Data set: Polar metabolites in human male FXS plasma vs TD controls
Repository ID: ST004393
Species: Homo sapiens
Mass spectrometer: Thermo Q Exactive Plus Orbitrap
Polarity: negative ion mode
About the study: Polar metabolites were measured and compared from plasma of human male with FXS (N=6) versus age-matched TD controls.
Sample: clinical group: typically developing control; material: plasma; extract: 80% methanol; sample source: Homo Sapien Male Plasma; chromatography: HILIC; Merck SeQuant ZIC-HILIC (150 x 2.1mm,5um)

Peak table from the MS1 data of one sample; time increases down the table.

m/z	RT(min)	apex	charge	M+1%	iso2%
437.015	5.78	1.4e5	-	-	-
146.024	5.78	1.3e5	-	-	-
328.023	5.78	1.1e5	-	-	-
220.101	5.78	8.9e4	-	-	-
317.996	5.78	8.6e4	-	-	-
366.053	5.78	8.4e4	-	-	-
411.090	5.78	7.7e4	1	19	-
143.070	5.78	7.4e4	-	-	-
146.045	5.81	5.9e5	-	-	-
455.026	5.81	1.5e5	1	21	9
144.045	5.81	1.4e5	-	-	-
235.073	5.81	1.2e5	-	-	-
159.077	5.81	8.5e4	-	-	-
144.029	5.83	8.4e5	-	-	-
429.155	5.83	4.9e5	1	27	4
225.064	5.83	3.9e5	-	-	-
185.056	5.83	1.1e5	-	-	-
159.092	5.83	7.8e4	-	-	-
105.018	5.83	7.6e4	-	-	-
126.019	5.85	5.7e5	-	-	-
187.072	5.85	1.7e5	-	-	-
133.991	5.85	1.0e5	-	-	-
269.116	5.85	9.2e4	-	-	-
336.899	5.85	8.8e4	1	28	-
162.041	5.85	8.1e4	-	-	-
272.883	5.85	8.0e4	-	-	-
154.086	5.85	7.6e4	-	-	-
168.049	5.85	6.6e4	-	-	-
94.040	5.88	8.6e4	-	-	-
157.076	5.88	7.9e4	-	-	-
190.061	5.88	7.2e4	-	-	-
218.104	5.88	7.1e4	-	-	-
265.057	5.88	8.4e4	-	-	-
158.060	5.90	2.4e5	-	-	-
115.050	5.90	8.3e4	-	-	-
165.066	5.90	7.7e4	-	-	-
76.003	5.92	1.8e5	-	-	-
132.029	5.92	1.3e5	-	-	-
97.003	5.92	9.9e4	-	-	-
195.905	5.92	9.8e4	-	-	-
